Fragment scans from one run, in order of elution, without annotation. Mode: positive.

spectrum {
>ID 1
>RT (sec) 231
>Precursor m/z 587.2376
|mass/charge|relative abundance|
|:---|:---|
|157.1020|10|
|201.0596|23|
|202.0538|12|
|203.0905|11|
|256.0588|10|
|315.1373|25|
|323.0933|12|
|324.0976|11|
|328.7705|12|
|343.1310|11|
|343.1654|54|
|420.1166|13|
|432.1996|11|
|448.1985|16|
|463.1786|17|
|464.2013|14|
|485.1448|13|
|503.9964|10|
|510.0649|12|
|553.1116|10|
|585.2842|20|
|587.2430|100|
}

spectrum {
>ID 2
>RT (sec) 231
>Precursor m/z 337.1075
|mass/charge|relative abundance|
|:---|:---|
|125.0789|4|
|133.1020|5|
|137.0567|4|
|138.0636|4|
|157.1056|4|
|158.0950|4|
|179.0054|4|
|184.9456|4|
|198.0375|4|
|226.0763|5|
|228.0583|4|
|260.9676|4|
|265.0858|6|
|303.1925|3|
|320.0543|6|
|320.1971|4|
|326.1586|12|
|326.6853|5|
|327.1691|4|
|330.7625|6|
|331.1185|4|
|337.1061|100|
}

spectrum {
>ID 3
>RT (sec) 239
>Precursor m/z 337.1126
|mass/charge|relative abundance|
|:---|:---|
|120.0550|41|
|126.0926|38|
|131.0861|43|
|154.9475|56|
|160.1979|46|
|164.0399|57|
|165.1163|41|
|197.1340|46|
|206.0432|39|
|208.9115|44|
|239.1762|48|
|251.0210|46|
|268.1468|38|
|275.9936|38|
|310.9276|39|
|317.3777|39|
|320.2053|46|
|321.1809|44|
|323.1321|61|
|326.1558|100|
|326.6547|41|
|329.6693|49|
}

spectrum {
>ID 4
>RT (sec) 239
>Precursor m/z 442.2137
|mass/charge|relative abundance|
|:---|:---|
|114.9159|9|
|135.8830|10|
|137.0590|100|
|149.0618|10|
|159.9963|10|
|162.0767|10|
|163.0460|13|
|199.9824|11|
|216.0250|10|
|239.1662|10|
|241.1212|10|
|267.1720|11|
|280.0705|10|
|308.0708|11|
|351.0856|30|
|353.1757|24|
|353.6892|32|
|378.9792|9|
|390.0703|10|
|390.1905|10|
|397.1220|9|
|418.8110|9|
}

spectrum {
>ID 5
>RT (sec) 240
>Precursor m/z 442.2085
|mass/charge|relative abundance|
|:---|:---|
|137.0595|100|
|177.0487|12|
|184.7992|10|
|215.1451|12|
|232.9017|9|
|267.1738|11|
|279.0609|10|
|293.1500|11|
|308.0753|35|
|309.0711|12|
|330.1093|10|
|345.1690|17|
|353.1784|11|
|354.1777|15|
|382.2088|9|
|383.1562|11|
|392.0576|9|
|406.0198|11|
|439.1752|14|
|439.7284|11|
|440.2431|10|
|442.2082|50|
}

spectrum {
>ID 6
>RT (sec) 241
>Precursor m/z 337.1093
|mass/charge|relative abundance|
|:---|:---|
|97.0994|8|
|99.9865|6|
|121.0682|6|
|127.0357|7|
|137.0213|5|
|139.0121|6|
|144.9471|7|
|159.0833|6|
|169.0273|6|
|175.0973|7|
|211.1112|17|
|213.9781|6|
|252.0593|5|
|257.2031|5|
|276.9102|6|
|278.1512|7|
|286.1351|8|
|297.0052|7|
|300.1685|7|
|314.8968|9|
|326.1703|24|
|337.1046|100|
}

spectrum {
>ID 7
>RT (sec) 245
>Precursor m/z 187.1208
|mass/charge|relative abundance|
|:---|:---|
|114.9726|7|
|127.0909|5|
|128.9864|9|
|136.9519|5|
|141.9889|6|
|142.9423|5|
|142.9651|8|
|146.9623|13|
|163.1124|8|
|163.9594|5|
|165.0281|5|
|181.9518|4|
|183.0332|4|
|187.1212|100|
}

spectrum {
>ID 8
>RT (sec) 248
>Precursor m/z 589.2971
|mass/charge|relative abundance|
|:---|:---|
|140.0718|15|
|164.0706|13|
|297.1237|41|
|318.1591|11|
|333.1817|26|
|343.1591|23|
|344.1713|55|
|346.1979|11|
|349.1971|12|
|405.2040|12|
|407.3167|11|
|453.5498|15|
|462.2002|14|
|463.2269|25|
|464.2128|36|
|465.2052|16|
|466.2357|32|
|471.1778|11|
|526.4781|11|
|586.2776|14|
|587.2789|26|
|589.3003|100|
}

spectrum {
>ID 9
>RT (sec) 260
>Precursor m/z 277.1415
|mass/charge|relative abundance|
|:---|:---|
|84.0807|11|
|92.0447|8|
|117.9956|12|
|176.8397|11|
|180.9469|10|
|190.9992|8|
|191.0196|8|
|198.0942|8|
|209.9623|8|
|216.1350|9|
|229.9787|13|
|232.9722|11|
|235.0901|12|
|246.0411|8|
|248.9936|12|
|254.0539|13|
|255.0954|9|
|256.1204|10|
|259.1792|9|
|266.0699|9|
|273.0007|11|
|277.1404|100|
}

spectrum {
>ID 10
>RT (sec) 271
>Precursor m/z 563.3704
|mass/charge|relative abundance|
|:---|:---|
|142.9405|21|
|157.1019|11|
|211.0627|9|
|236.1511|10|
|254.9505|10|
|324.0730|11|
|356.2599|13|
|370.1741|11|
|398.9525|8|
|430.8489|9|
|445.3832|14|
|470.1509|10|
|477.9797|11|
|492.9955|10|
|500.0067|14|
|514.9568|8|
|525.2002|8|
|544.0696|10|
|549.6837|10|
|555.2834|11|
|561.3764|10|
|563.3744|100|
}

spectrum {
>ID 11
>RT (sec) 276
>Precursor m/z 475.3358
|mass/charge|relative abundance|
|:---|:---|
|99.0636|9|
|155.1078|7|
|211.0561|8|
|224.0560|7|
|228.0746|7|
|257.0204|7|
|277.2209|7|
|305.0813|8|
|325.0741|11|
|325.1165|8|
|340.9891|8|
|377.2079|10|
|417.0792|7|
|419.1458|8|
|430.2545|9|
|432.4694|7|
|434.4926|10|
|446.1618|9|
|460.6781|9|
|465.7537|9|
|472.3246|8|
|475.3405|100|
}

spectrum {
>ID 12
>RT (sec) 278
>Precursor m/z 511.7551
|mass/charge|relative abundance|
|:---|:---|
|95.0890|6|
|147.1175|4|
|149.1305|6|
|159.1167|5|
|201.0085|4|
|203.1792|4|
|231.0154|4|
|261.0276|5|
|271.0569|4|
|279.0376|17|
|280.0623|10|
|335.0272|8|
|425.1193|4|
|481.0849|19|
|482.0871|6|
|491.2523|6|
|491.7389|9|
|500.2473|100|
|500.7500|98|
|501.2461|22|
|502.2479|9|
|511.7530|7|
}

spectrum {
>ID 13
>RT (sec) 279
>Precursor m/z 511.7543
|mass/charge|relative abundance|
|:---|:---|
|133.0989|11|
|166.0931|8|
|185.0086|8|
|219.0156|11|
|224.7673|10|
|243.0268|9|
|261.0379|10|
|279.0378|17|
|329.0823|10|
|425.1126|10|
|481.0855|20|
|482.0940|11|
|487.0247|8|
|491.2417|14|
|491.6653|9|
|491.7444|10|
|500.2415|100|
|500.7460|77|
|501.2502|16|
|501.7424|13|
|503.2444|8|
|511.7523|31|
}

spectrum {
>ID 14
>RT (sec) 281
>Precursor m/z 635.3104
|mass/charge|relative abundance|
|:---|:---|
|180.1069|10|
|206.0494|13|
|224.0630|35|
|242.0700|19|
|243.0719|8|
|333.1360|8|
|345.1440|18|
|347.1248|8|
|349.1448|41|
|361.1505|9|
|365.1350|9|
|367.1552|100|
|368.1622|10|
|385.1435|8|
|456.2154|19|
|457.2234|13|
|481.1172|8|
|510.2369|10|
|511.2331|24|
|528.4364|9|
|586.3054|9|
|635.3165|80|
}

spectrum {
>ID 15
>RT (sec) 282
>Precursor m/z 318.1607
|mass/charge|relative abundance|
|:---|:---|
|83.0852|4|
|121.0857|6|
|126.0841|5|
|152.0412|7|
|162.0842|5|
|177.1391|4|
|180.0691|6|
|180.1016|100|
|181.1086|21|
|182.1073|4|
|196.0579|5|
|201.1687|4|
|206.0405|5|
|207.0526|5|
|223.9922|4|
|224.0604|24|
|242.0703|23|
|247.0628|4|
|257.2307|4|
|258.0674|4|
|275.2498|5|
|305.1817|5|
}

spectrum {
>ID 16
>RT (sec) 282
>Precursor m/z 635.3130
|mass/charge|relative abundance|
|:---|:---|
|180.1006|26|
|206.0541|18|
|218.0540|8|
|224.0560|17|
|242.0674|14|
|243.0750|9|
|305.1867|13|
|331.1374|15|
|332.1353|7|
|345.1416|26|
|349.1448|34|
|350.1542|20|
|361.1584|7|
|367.1537|100|
|368.1569|16|
|403.1551|9|
|443.0739|7|
|456.2196|20|
|509.1716|7|
|510.2282|12|
|512.2030|7|
|635.3135|54|
}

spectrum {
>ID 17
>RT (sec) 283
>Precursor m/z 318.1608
|mass/charge|relative abundance|
|:---|:---|
|83.0265|7|
|83.0833|9|
|116.0813|7|
|123.0806|13|
|126.0942|11|
|180.1027|100|
|181.1070|22|
|183.1392|9|
|185.0053|7|
|197.1641|14|
|224.0588|40|
|225.0710|12|
|240.0535|16|
|242.0725|13|
|245.2287|8|
|258.0610|9|
|263.2344|16|
|277.1863|7|
|281.2472|33|
|282.2551|15|
|299.2626|12|
|302.0992|9|
}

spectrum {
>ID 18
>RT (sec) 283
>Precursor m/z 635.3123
|mass/charge|relative abundance|
|:---|:---|
|154.9926|9|
|180.1035|12|
|197.0104|10|
|224.0616|29|
|225.0678|9|
|232.9777|14|
|242.0695|13|
|316.9780|9|
|349.1058|10|
|349.1466|33|
|350.1437|13|
|367.1565|71|
|369.1595|24|
|377.1488|9|
|456.2172|14|
|510.1951|20|
|510.2274|40|
|511.2355|23|
|548.1818|12|
|596.3065|12|
|633.3235|12|
|635.3115|100|
}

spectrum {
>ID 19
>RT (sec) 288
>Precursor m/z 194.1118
|mass/charge|relative abundance|
|:---|:---|
|115.0579|31|
|127.9611|46|
|135.0429|100|
|136.0490|39|
|167.9574|52|
|168.9983|70|
|169.9906|35|
|170.9847|39|
|174.9893|50|
}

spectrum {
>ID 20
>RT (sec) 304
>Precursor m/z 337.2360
|mass/charge|relative abundance|
|:---|:---|
|105.0658|57|
|124.0284|57|
|173.0104|77|
|183.0018|91|
|187.0784|100|
|194.8850|66|
|211.0648|86|
|211.0913|69|
|220.0283|80|
|238.0390|74|
|242.0740|60|
|248.8843|69|
|248.9433|74|
|269.0406|80|
|270.2437|69|
|282.0357|57|
|286.9073|63|
|297.1393|69|
|297.1893|69|
|301.2181|66|
|329.1280|74|
|335.1471|66|
}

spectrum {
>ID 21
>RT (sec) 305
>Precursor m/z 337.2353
|mass/charge|relative abundance|
|:---|:---|
|149.1358|59|
|209.1170|26|
|209.9585|16|
|210.0465|17|
|239.9333|19|
|265.1344|24|
|275.0193|26|
|276.0211|17|
|282.9662|30|
|289.0342|22|
|290.9275|21|
|293.9993|22|
|324.1502|25|
|337.2368|100|
}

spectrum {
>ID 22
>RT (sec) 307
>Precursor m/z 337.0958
|mass/charge|relative abundance|
|:---|:---|
|201.0338|100|
|215.0268|50|
|274.8907|50|
|278.1340|47|
|294.8979|61|
|308.9962|50|
|312.0169|69|
|332.1444|67|
|335.1863|67|
}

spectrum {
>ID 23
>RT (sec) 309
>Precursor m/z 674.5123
|mass/charge|relative abundance|
|:---|:---|
|88.0711|24|
|117.0844|59|
|161.1834|23|
|226.9108|26|
|233.1703|23|
|238.2351|31|
|329.2534|23|
|363.2431|29|
|374.8216|27|
|445.2105|26|
|448.0950|24|
|471.0459|24|
|474.1149|25|
|478.8955|24|
|531.4416|23|
|533.0378|25|
|556.3280|30|
|560.0851|30|
|601.0163|28|
|652.1040|33|
|665.3828|26|
|674.5081|100|
}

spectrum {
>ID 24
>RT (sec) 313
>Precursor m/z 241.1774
|mass/charge|relative abundance|
|:---|:---|
|97.0876|4|
|130.9691|4|
|140.1422|4|
|157.0046|5|
|157.1993|3|
|159.9724|6|
|171.0084|5|
|179.0019|4|
|198.9748|3|
|206.1918|6|
|208.0098|5|
|209.0014|5|
|223.0594|3|
|226.0367|4|
|236.9117|6|
|237.1117|3|
|241.1781|100|
}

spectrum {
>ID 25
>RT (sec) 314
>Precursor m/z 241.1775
|mass/charge|relative abundance|
|:---|:---|
|143.0032|6|
|183.0784|6|
|193.0406|5|
|198.0112|7|
|203.1230|6|
|215.0048|6|
|219.1273|8|
|223.1594|5|
|226.0129|7|
|234.9659|5|
|241.1774|100|
}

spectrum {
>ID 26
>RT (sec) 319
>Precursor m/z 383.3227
|mass/charge|relative abundance|
|:---|:---|
|93.0716|57|
|99.0786|52|
|110.0687|49|
|138.0489|41|
|159.1179|63|
|175.1437|90|
|192.9317|56|
|203.1794|73|
|215.0285|44|
|217.1922|100|
|243.2124|57|
|247.2124|57|
|256.2046|49|
|273.2246|73|
|336.9695|51|
|351.0143|60|
|355.3191|51|
|359.7732|52|
|364.2440|46|
|365.3111|67|
|367.2820|44|
|381.2478|56|
}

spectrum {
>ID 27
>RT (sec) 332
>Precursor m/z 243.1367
|mass/charge|relative abundance|
|:---|:---|
|84.9584|7|
|123.1153|9|
|128.0586|10|
|133.9707|8|
|137.1296|5|
|150.8962|10|
|151.0792|6|
|152.0472|8|
|157.0322|7|
|183.1889|7|
|192.9756|8|
|195.0231|10|
|196.9778|7|
|235.9592|8|
|243.1402|100|
}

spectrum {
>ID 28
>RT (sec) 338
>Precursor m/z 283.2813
|mass/charge|relative abundance|
|:---|:---|
|83.0848|18|
|93.0683|20|
|99.0793|20|
|109.0782|21|
|126.9959|32|
|134.8862|22|
|150.1380|23|
|158.9277|26|
|175.1214|32|
|177.0892|23|
|187.1362|19|
|195.0352|26|
|210.1977|27|
|231.1599|36|
|247.9426|24|
|252.2283|16|
|264.2691|47|
|266.1965|30|
|266.2494|26|
|269.1052|20|
|274.8830|33|
|283.2847|100|
}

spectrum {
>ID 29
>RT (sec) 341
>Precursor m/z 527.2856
|mass/charge|relative abundance|
|:---|:---|
|95.0840|7|
|99.0797|8|
|106.0510|8|
|142.9389|100|
|156.0222|14|
|173.0193|9|
|180.0407|10|
|248.9756|9|
|299.9692|8|
|309.3189|8|
|331.2141|7|
|331.7083|7|
|341.3032|47|
|342.3019|9|
|367.3362|16|
|421.2739|8|
|427.1935|8|
|455.7463|10|
|467.1648|7|
|476.1100|9|
|487.2295|8|
|508.3083|16|
}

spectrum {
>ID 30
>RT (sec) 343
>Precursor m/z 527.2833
|mass/charge|relative abundance|
|:---|:---|
|76.9648|8|
|123.1117|7|
|142.9379|100|
|147.0431|8|
|152.8910|7|
|203.1803|7|
|212.9220|9|
|214.0520|11|
|215.0670|10|
|217.9191|7|
|241.0605|9|
|254.9371|10|
|327.0700|10|
|331.9542|11|
|337.0455|8|
|341.3052|29|
|352.9069|9|
|361.1421|9|
|431.2163|8|
|488.9776|9|
|493.2544|9|
|501.7958|13|
}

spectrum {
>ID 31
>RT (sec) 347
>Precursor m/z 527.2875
|mass/charge|relative abundance|
|:---|:---|
|88.0399|5|
|123.1139|4|
|142.0307|5|
|142.9383|100|
|160.9507|21|
|197.1366|7|
|234.2308|5|
|260.0578|5|
|281.0357|5|
|336.3092|5|
|340.2924|5|
|341.2859|7|
|341.3148|15|
|346.1962|5|
|419.4951|9|
|445.2897|6|
|467.0403|6|
|497.0487|5|
|507.2012|5|
|510.6989|6|
|524.4514|6|
|525.2567|5|
}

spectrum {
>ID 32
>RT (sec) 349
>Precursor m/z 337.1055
|mass/charge|relative abundance|
|:---|:---|
|111.0092|7|
|157.0970|5|
|189.9697|3|
|207.1981|3|
|224.0614|4|
|254.0695|3|
|264.8785|4|
|270.8630|4|
|275.0052|5|
|283.0967|5|
|305.1115|5|
|313.1983|4|
|315.8061|7|
|319.3160|4|
|320.2975|10|
|322.1229|4|
|324.8141|6|
|326.6695|6|
|331.1438|5|
|331.2185|8|
|337.1057|100|
}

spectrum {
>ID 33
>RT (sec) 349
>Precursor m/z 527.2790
|mass/charge|relative abundance|
|:---|:---|
|106.0507|11|
|140.0669|5|
|142.9385|100|
|144.9346|5|
|152.8883|7|
|212.9589|6|
|262.9320|6|
|287.8428|5|
|341.3033|23|
|342.3087|5|
|347.2458|5|
|351.9049|5|
|353.0667|5|
|398.4380|8|
|412.2525|5|
|431.2838|5|
|453.0299|6|
|482.0133|7|
|499.4853|10|
|508.3014|10|
|525.2969|5|
|527.2836|16|
}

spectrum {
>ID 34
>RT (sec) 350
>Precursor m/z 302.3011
|mass/charge|relative abundance|
|:---|:---|
|83.0824|11|
|95.0791|8|
|102.0531|7|
|156.0753|9|
|158.9344|8|
|170.1516|6|
|172.9854|6|
|240.2686|13|
|244.1568|13|
|254.2561|12|
|254.2825|29|
|255.2302|9|
|255.2945|7|
|261.2513|11|
|265.9582|7|
|270.2862|10|
|282.2420|7|
|282.2843|31|
|284.2975|81|
|285.3035|13|
|300.2879|46|
|302.3055|100|
}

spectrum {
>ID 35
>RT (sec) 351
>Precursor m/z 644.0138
|mass/charge|relative abundance|
|:---|:---|
|136.9221|12|
|154.9316|18|
|172.9449|14|
|177.9485|12|
|190.9530|12|
|195.9566|8|
|208.9665|16|
|213.9723|9|
|521.2593|9|
|539.2223|12|
|539.2692|47|
|540.2785|12|
|557.2812|100|
|558.2842|12|
|575.2926|7|
|580.2973|16|
|593.3005|11|
|598.3162|14|
|616.3201|19|
|621.3369|8|
|622.3519|7|
|644.0139|12|
}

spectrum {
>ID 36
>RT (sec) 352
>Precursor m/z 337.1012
|mass/charge|relative abundance|
|:---|:---|
|119.0838|59|
|133.0696|97|
|137.0650|81|
|197.9905|84|
|214.1052|50|
|215.9948|59|
|222.9154|56|
|229.1318|75|
|239.0287|84|
|240.9117|59|
|262.2604|50|
|265.2519|56|
|267.1652|56|
|278.1248|100|
|291.1739|53|
|299.1410|56|
|299.1717|56|
|307.3275|66|
|313.9895|56|
|331.0294|72|
|331.2137|53|
|335.0230|53|
}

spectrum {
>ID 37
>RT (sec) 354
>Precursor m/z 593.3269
|mass/charge|relative abundance|
|:---|:---|
|86.0945|12|
|180.1056|70|
|181.1021|16|
|182.9396|12|
|210.1151|12|
|225.1008|11|
|239.9868|13|
|271.1469|16|
|281.1372|11|
|299.1043|11|
|299.1430|100|
|300.1405|27|
|301.1570|85|
|303.1673|30|
|305.1845|39|
|306.1919|18|
|344.1699|11|
|345.1887|13|
|470.2680|20|
|590.3127|13|
|591.3288|14|
|593.3319|13|
}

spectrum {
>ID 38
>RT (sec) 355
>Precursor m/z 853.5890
|mass/charge|relative abundance|
|:---|:---|
|142.0170|4|
|173.1267|6|
|184.0674|5|
|215.1488|4|
|247.0934|5|
|318.1201|4|
|430.1233|4|
|444.2550|6|
|445.1098|4|
|456.0790|6|
|492.1636|4|
|498.2627|4|
|538.2180|5|
|541.2250|5|
|563.1033|5|
|609.7112|4|
|728.3207|4|
|730.1469|5|
|752.6639|4|
|793.7163|5|
|849.6649|6|
|853.5858|100|
}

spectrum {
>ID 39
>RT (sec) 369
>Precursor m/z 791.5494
|mass/charge|relative abundance|
|:---|:---|
|109.1052|6|
|184.0719|9|
|188.0898|9|
|195.1485|7|
|357.2890|6|
|397.2367|14|
|397.2697|7|
|413.2213|6|
|415.2550|37|
|416.2605|15|
|433.2650|54|
|434.2339|11|
|434.2646|14|
|451.2782|100|
|452.2755|44|
|476.2763|6|
|549.3649|10|
|601.3181|8|
|763.8823|6|
|769.3648|6|
|787.6758|8|
|791.5479|74|
}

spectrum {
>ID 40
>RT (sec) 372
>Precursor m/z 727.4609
|mass/charge|relative abundance|
|:---|:---|
|117.9584|6|
|142.9185|7|
|158.9304|8|
|254.2016|8|
|271.1487|7|
|313.2774|6|
|316.0618|7|
|347.1702|8|
|372.1017|6|
|375.2124|8|
|409.0517|7|
|419.2205|6|
|426.9923|7|
|429.3311|6|
|488.0712|6|
|601.0593|7|
|638.2125|7|
|670.0388|6|
|684.4955|12|
|704.2461|7|
|707.4669|8|
|727.4645|100|
}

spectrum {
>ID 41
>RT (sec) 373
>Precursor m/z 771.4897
|mass/charge|relative abundance|
|:---|:---|
|183.1053|5|
|184.0726|12|
|213.1160|6|
|215.0884|8|
|360.2148|5|
|367.1574|5|
|405.8879|6|
|435.1910|5|
|460.0830|7|
|465.2293|5|
|494.1428|5|
|507.2816|5|
|553.1541|6|
|568.5707|6|
|569.4893|5|
|596.3754|5|
|621.8330|5|
|627.2883|5|
|685.3817|6|
|687.5743|6|
|768.5367|5|
|771.4846|100|
}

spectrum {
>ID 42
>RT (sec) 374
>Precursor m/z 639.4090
|mass/charge|relative abundance|
|:---|:---|
|156.0763|5|
|159.0686|5|
|171.0639|5|
|175.1484|5|
|186.0871|5|
|188.0898|7|
|214.9246|5|
|220.0381|5|
|274.1298|6|
|362.0404|6|
|387.0497|5|
|449.2314|6|
|469.2321|5|
|494.0226|6|
|540.2778|5|
|546.6790|6|
|553.3156|11|
|568.2961|6|
|598.6060|5|
|618.1476|9|
|636.1997|5|
|639.4084|100|
}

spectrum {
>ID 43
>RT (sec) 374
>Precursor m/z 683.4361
|mass/charge|relative abundance|
|:---|:---|
|139.0283|3|
|180.0671|3|
|216.9097|3|
|232.0907|3|
|245.1273|4|
|259.1181|3|
|321.8304|3|
|383.0988|3|
|455.1480|3|
|465.5247|3|
|507.2236|3|
|510.1738|3|
|528.9653|3|
|561.7167|5|
|572.9487|3|
|590.2754|4|
|597.3156|3|
|598.2676|4|
|598.3241|4|
|664.2949|3|
|681.5016|3|
|683.4393|100|
}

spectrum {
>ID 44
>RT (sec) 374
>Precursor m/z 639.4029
|mass/charge|relative abundance|
|:---|:---|
|123.1156|56|
|136.9182|72|
|186.2349|95|
|204.2618|72|
|287.1475|100|
|295.2217|58|
|297.2135|56|
|310.1213|60|
|315.1414|56|
|315.1792|58|
|319.1302|60|
|335.1563|60|
|335.2449|84|
|339.2906|60|
|376.2457|79|
|440.4527|65|
|508.2007|63|
|529.7811|65|
|550.3483|79|
|553.2976|56|
|609.0461|58|
|617.2025|70|
}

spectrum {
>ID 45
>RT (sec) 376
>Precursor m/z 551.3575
|mass/charge|relative abundance|
|:---|:---|
|170.0896|2|
|199.0957|4|
|203.0625|3|
|215.0935|3|
|219.1412|2|
|239.0901|2|
|257.1734|3|
|259.9469|3|
|300.1316|5|
|331.2293|3|
|359.8116|3|
|380.7508|2|
|403.9893|3|
|430.2286|3|
|465.2500|5|
|466.2462|3|
|479.2592|4|
|504.1783|3|
|514.1193|3|
|533.2473|2|
|549.2991|6|
|551.3571|100|
}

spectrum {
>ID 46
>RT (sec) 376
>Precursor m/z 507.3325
|mass/charge|relative abundance|
|:---|:---|
|121.0987|3|
|142.0183|6|
|175.0102|3|
|179.0611|5|
|215.0719|3|
|266.9038|4|
|337.0020|4|
|337.2477|5|
|349.7281|3|
|381.1868|4|
|385.0278|3|
|389.0462|3|
|413.3229|4|
|421.2261|6|
|439.8284|4|
|448.2784|3|
|451.7178|4|
|455.8286|3|
|458.5430|4|
|480.3136|3|
|487.5070|3|
|507.3301|100|
}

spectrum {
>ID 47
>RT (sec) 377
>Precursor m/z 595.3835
|mass/charge|relative abundance|
|:---|:---|
|117.0896|2|
|141.0517|2|
|155.0672|2|
|171.0614|2|
|180.1000|2|
|214.1154|2|
|241.0747|2|
|262.9485|2|
|265.0066|2|
|298.3373|2|
|301.1548|4|
|303.1858|4|
|316.9545|2|
|345.1801|2|
|373.1591|2|
|446.1985|2|
|453.0743|2|
|509.2731|4|
|549.0648|2|
|566.9792|2|
|592.4244|3|
|595.3832|100|
}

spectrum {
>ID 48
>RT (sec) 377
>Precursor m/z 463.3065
|mass/charge|relative abundance|
|:---|:---|
|82.0396|3|
|99.9846|2|
|115.0607|3|
|126.9455|2|
|142.0587|4|
|149.0995|4|
|160.9873|2|
|165.1627|2|
|181.0242|3|
|198.0492|2|
|267.2829|3|
|303.2163|4|
|316.2470|2|
|319.0290|3|
|327.2809|3|
|340.2139|3|
|358.8669|2|
|420.1827|2|
|427.3845|4|
|436.0602|3|
|452.8098|3|
|463.3069|100|
}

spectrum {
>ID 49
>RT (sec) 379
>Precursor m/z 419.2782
|mass/charge|relative abundance|
|:---|:---|
|156.0765|6|
|157.0757|2|
|228.9826|3|
|269.1886|3|
|282.1530|3|
|283.9700|2|
|299.1190|3|
|305.1696|3|
|320.2913|3|
|333.2939|3|
|339.2271|14|
|343.2102|3|
|357.2317|6|
|358.3057|3|
|370.8966|3|
|375.2290|5|
|376.2673|3|
|380.2466|2|
|385.2498|2|
|398.2406|2|
|417.3669|2|
|419.2775|100|
}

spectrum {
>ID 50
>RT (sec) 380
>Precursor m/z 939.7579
|mass/charge|relative abundance|
|:---|:---|
|321.2108|7|
|339.2229|36|
|340.2262|7|
|345.2392|10|
|357.2329|40|
|358.2364|9|
|375.2435|19|
|376.2467|5|
|639.4889|100|
|640.4933|40|
|641.4949|10|
}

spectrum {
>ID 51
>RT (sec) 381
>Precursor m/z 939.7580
|mass/charge|relative abundance|
|:---|:---|
|321.2101|7|
|339.2222|42|
|340.2256|9|
|345.2400|8|
|357.2319|42|
|358.2349|10|
|375.2434|23|
|376.2443|5|
|639.4890|100|
|640.4930|36|
|641.4935|8|
}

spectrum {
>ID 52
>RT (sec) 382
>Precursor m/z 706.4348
|mass/charge|relative abundance|
|:---|:---|
|149.0137|7|
|180.1038|6|
|184.0719|100|
|263.1403|6|
|280.2764|9|
|283.2690|6|
|339.2292|6|
|345.2373|6|
|381.0386|6|
|391.3378|7|
|407.2080|7|
|420.4698|8|
|450.2795|6|
|566.5657|11|
|586.0782|11|
|593.3522|6|
|623.1148|6|
|624.9419|8|
|652.9495|8|
|703.5787|14|
|704.5826|8|
|706.4387|39|
}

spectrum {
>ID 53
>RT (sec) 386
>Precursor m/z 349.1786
|mass/charge|relative abundance|
|:---|:---|
|121.0247|9|
|154.9434|5|
|167.0883|6|
|175.1212|9|
|207.1736|7|
|214.9906|7|
|228.9731|6|
|252.0362|7|
|303.1478|7|
|305.0729|7|
|347.2523|5|
|347.2835|6|
|349.1772|100|
}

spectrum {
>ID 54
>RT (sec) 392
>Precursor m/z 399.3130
|mass/charge|relative abundance|
|:---|:---|
|97.0687|12|
|127.1153|10|
|151.9817|8|
|169.0570|8|
|212.8524|8|
|304.1355|11|
|311.1978|8|
|328.2946|10|
|331.0851|11|
|341.2056|13|
|355.2233|11|
|357.0019|10|
|357.1988|16|
|359.2457|9|
|365.8515|8|
|368.2447|11|
|371.1943|8|
|373.2282|8|
|378.0081|13|
|380.2758|12|
|397.1974|13|
|399.3086|100|
}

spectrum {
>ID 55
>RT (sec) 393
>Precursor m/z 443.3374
|mass/charge|relative abundance|
|:---|:---|
|121.1027|17|
|149.0977|11|
|165.0938|22|
|187.0402|10|
|188.1089|8|
|221.1858|8|
|232.1190|8|
|257.9302|8|
|288.1447|10|
|288.9371|11|
|315.2859|15|
|315.8950|9|
|327.2838|11|
|342.3252|10|
|350.1837|10|
|359.2535|9|
|375.2314|8|
|402.8120|8|
|425.7690|10|
|441.2594|10|
|441.3769|18|
|443.3365|100|
}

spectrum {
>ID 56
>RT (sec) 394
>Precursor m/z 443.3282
|mass/charge|relative abundance|
|:---|:---|
|98.9854|57|
|136.0757|51|
|149.0975|42|
|155.0047|34|
|165.0900|100|
|174.0214|74|
|182.0718|34|
|203.1882|35|
|230.9362|49|
|296.0658|38|
|316.1019|55|
|384.3723|35|
|398.2025|38|
|399.2358|42|
|400.7541|74|
|405.9704|35|
|411.3485|43|
|413.2896|57|
|416.9898|49|
|421.2366|38|
|422.6589|46|
|427.3518|40|
}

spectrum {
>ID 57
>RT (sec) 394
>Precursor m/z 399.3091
|mass/charge|relative abundance|
|:---|:---|
|91.0567|9|
|97.0950|8|
|115.0409|13|
|115.0606|9|
|124.9988|8|
|227.0935|7|
|249.0396|8|
|285.2166|7|
|289.1300|7|
|311.9439|7|
|318.1919|7|
|327.1785|9|
|337.3294|7|
|354.2014|9|
|357.0046|15|
|359.7529|7|
|365.2509|7|
|370.0613|9|
|377.9976|9|
|380.2564|7|
|397.2093|7|
|399.3133|100|
}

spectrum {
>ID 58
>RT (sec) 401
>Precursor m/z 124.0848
|mass/charge|relative abundance|
|:---|:---|
|90.9430|5|
|116.9702|6|
|120.9849|15|
|124.0873|100|
}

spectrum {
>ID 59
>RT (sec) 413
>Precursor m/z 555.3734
|mass/charge|relative abundance|
|:---|:---|
|104.9905|83|
|118.0963|62|
|140.0574|85|
|158.0366|50|
|181.0125|65|
|233.1767|67|
|239.1319|50|
|245.1678|57|
|395.2621|45|
|409.8818|57|
|412.7998|45|
|437.3771|45|
|454.3571|57|
|455.1473|50|
|456.6966|52|
|470.8566|57|
|486.9779|45|
|506.9133|45|
|509.9996|45|
|551.8777|45|
|553.2175|97|
|555.3682|100|
}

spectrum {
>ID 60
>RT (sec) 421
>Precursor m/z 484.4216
|mass/charge|relative abundance|
|:---|:---|
|88.0380|46|
|125.1316|56|
|137.1342|54|
|151.0886|50|
|165.0878|60|
|176.9944|46|
|208.1318|42|
|288.9259|58|
|341.3042|100|
|362.1505|44|
|367.1926|77|
|368.1979|46|
|379.2310|54|
|436.9394|52|
|441.8442|56|
|464.3441|67|
|466.2737|42|
|472.3271|50|
|481.3658|42|
|481.4250|46|
|482.3332|87|
|482.3974|65|
}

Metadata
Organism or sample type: Homo sapiens
Acquired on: impact
This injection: material: feces; extract: ethanol-water (9:1); method: C18 reverse phase, ESI positive, Maxis Impact HD; clinical group: healthy; time: day 12
Project: Malawi Legume Study
MassIVE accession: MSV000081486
